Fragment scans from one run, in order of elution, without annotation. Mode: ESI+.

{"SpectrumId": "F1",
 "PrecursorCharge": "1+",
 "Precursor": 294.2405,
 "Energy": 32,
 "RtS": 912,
 "mz_array": [80.9478, 84.9601, 90.9484, 159.0127, 190.8716, 203.8745, 208.8833, 221.8830, 236.8784, 247.9044, 248.9014, 250.8941, 254.8887, 265.8230, 266.8212, 268.9047, 280.9087, 294.2431],
 "intensity_array": [5, 5, 4, 4, 7, 5, 11, 10, 11, 4, 8, 10, 7, 7, 19, 8, 4, 100]}

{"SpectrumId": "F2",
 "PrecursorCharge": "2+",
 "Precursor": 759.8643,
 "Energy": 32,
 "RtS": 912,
 "mz_array": [291.8050, 303.8042, 307.8019, 331.7989, 377.8813, 397.9039, 405.8734, 423.8836, 435.9208, 437.9185, 439.9152, 440.9168, 453.9294, 536.8593, 538.8669, 556.8817, 584.8987, 596.8971, 597.9017, 598.8910, 599.8918, 600.8950, 612.8975, 755.8588, 757.8668, 918.8425, 920.8354, 921.8395],
 "intensity_array": [6, 4, 4, 3, 3, 5, 11, 5, 10, 4, 24, 5, 11, 4, 6, 4, 7, 18, 9, 100, 30, 7, 4, 4, 20, 4, 12, 4]}

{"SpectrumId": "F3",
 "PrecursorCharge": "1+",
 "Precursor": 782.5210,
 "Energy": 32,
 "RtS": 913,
 "mz_array": [302.7991, 430.2946, 448.3080, 782.5146],
 "intensity_array": [17, 11, 13, 100]}

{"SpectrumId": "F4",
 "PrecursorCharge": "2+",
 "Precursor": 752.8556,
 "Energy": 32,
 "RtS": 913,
 "mz_array": [116.9001, 120.2304, 268.0190, 279.8041, 290.7969, 297.8145, 307.8029, 380.7294, 397.9114, 405.8731, 437.9136, 439.9173, 440.9144, 453.9223, 552.8532, 584.8896, 596.8857, 598.8904, 599.8890, 711.8128, 757.8646, 814.7779],
 "intensity_array": [7, 6, 8, 7, 7, 10, 8, 10, 13, 12, 11, 56, 12, 14, 12, 11, 13, 100, 31, 14, 12, 10]}

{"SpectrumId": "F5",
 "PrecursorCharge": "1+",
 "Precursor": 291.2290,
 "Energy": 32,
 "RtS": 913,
 "mz_array": [84.9381, 84.9601, 99.9356, 176.0812, 202.8719, 203.8812, 208.8844, 218.8670, 219.8759, 220.8841, 249.1866, 259.1165, 276.9424, 291.2259],
 "intensity_array": [13, 14, 11, 28, 23, 13, 30, 92, 29, 42, 49, 26, 19, 100]}

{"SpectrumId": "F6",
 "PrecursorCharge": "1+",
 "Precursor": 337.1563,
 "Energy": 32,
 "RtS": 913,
 "mz_array": [51.9402, 67.9352, 80.9480, 189.0065, 202.8743, 203.8793, 208.8849, 216.8892, 218.8681, 219.8719, 220.8830, 230.8676, 234.8997, 242.9068, 258.8612, 290.9626, 305.2500, 308.8977, 308.9821, 319.1935, 322.9205, 326.9641],
 "intensity_array": [9, 12, 13, 25, 58, 15, 20, 10, 100, 18, 64, 11, 16, 18, 14, 46, 12, 22, 45, 37, 17, 11]}

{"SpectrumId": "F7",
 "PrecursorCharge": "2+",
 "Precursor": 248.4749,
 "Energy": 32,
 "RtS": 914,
 "mz_array": [58.9607, 76.9707, 80.9478, 90.9475, 90.9868, 99.0801, 128.9632, 139.0729, 146.9752, 152.9486, 156.8909, 159.0649, 170.9582, 174.9003, 184.8867, 185.9969, 188.0245, 188.9686, 189.0235, 202.8957, 202.9847, 206.9793, 216.0147, 217.0127, 220.4388, 220.9053, 220.9942, 227.4531],
 "intensity_array": [17, 15, 37, 15, 17, 56, 16, 17, 16, 20, 16, 45, 53, 30, 21, 20, 21, 55, 19, 92, 49, 25, 26, 24, 18, 100, 32, 64]}

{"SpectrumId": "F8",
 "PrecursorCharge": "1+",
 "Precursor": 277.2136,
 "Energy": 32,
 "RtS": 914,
 "mz_array": [55.9348, 57.0705, 72.9376, 80.9485, 81.0712, 84.9380, 84.9602, 90.9488, 102.9491, 179.1073, 190.8747, 191.8817, 206.8691, 207.8808, 208.8830, 209.8911, 218.8678, 222.8963, 224.8813, 230.9202, 233.0197, 233.0704, 235.1691, 235.2224, 236.8813, 248.8534, 248.9313, 277.2173],
 "intensity_array": [6, 12, 18, 10, 5, 7, 15, 6, 7, 14, 15, 8, 16, 9, 45, 7, 10, 5, 9, 12, 5, 5, 100, 6, 12, 6, 11, 68]}

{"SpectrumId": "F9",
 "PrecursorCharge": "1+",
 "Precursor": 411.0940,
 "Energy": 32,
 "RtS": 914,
 "mz_array": [80.9480, 411.0939],
 "intensity_array": [10, 100]}

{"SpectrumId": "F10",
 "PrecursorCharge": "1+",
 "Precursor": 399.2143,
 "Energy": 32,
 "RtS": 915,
 "mz_array": [80.9478, 96.9025, 315.1569, 399.2176],
 "intensity_array": [18, 8, 24, 100]}

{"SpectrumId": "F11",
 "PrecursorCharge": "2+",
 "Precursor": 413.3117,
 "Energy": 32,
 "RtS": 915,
 "mz_array": [62.6396, 80.9480, 86.0964, 91.0535, 103.3067, 162.9463, 171.0028, 180.9578, 184.0728, 186.9543, 189.0156, 198.9644, 240.0320, 264.2672, 301.1422, 391.3318, 404.3075, 404.8038],
 "intensity_array": [9, 16, 19, 24, 8, 17, 20, 13, 13, 9, 26, 10, 10, 18, 100, 9, 77, 17]}

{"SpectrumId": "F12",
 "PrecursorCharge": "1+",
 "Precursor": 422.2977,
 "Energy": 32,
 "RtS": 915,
 "mz_array": [80.9487, 98.9856, 184.0747, 355.7879, 412.7883],
 "intensity_array": [100, 39, 54, 39, 49]}

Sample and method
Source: Homo sapiens
Instrument: Thermo Q Exactive HF-X Orbitrap
Study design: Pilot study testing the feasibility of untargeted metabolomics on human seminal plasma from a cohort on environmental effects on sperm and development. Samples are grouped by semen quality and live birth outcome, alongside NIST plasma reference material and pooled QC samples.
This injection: clinical group: low semen quality; material: seminal plasma; birth outcome: Live birth; chromatography: Reversed phase; Acquity UPLC HSS T3 C18 (100 x 2.1mm, 1.8um)
Data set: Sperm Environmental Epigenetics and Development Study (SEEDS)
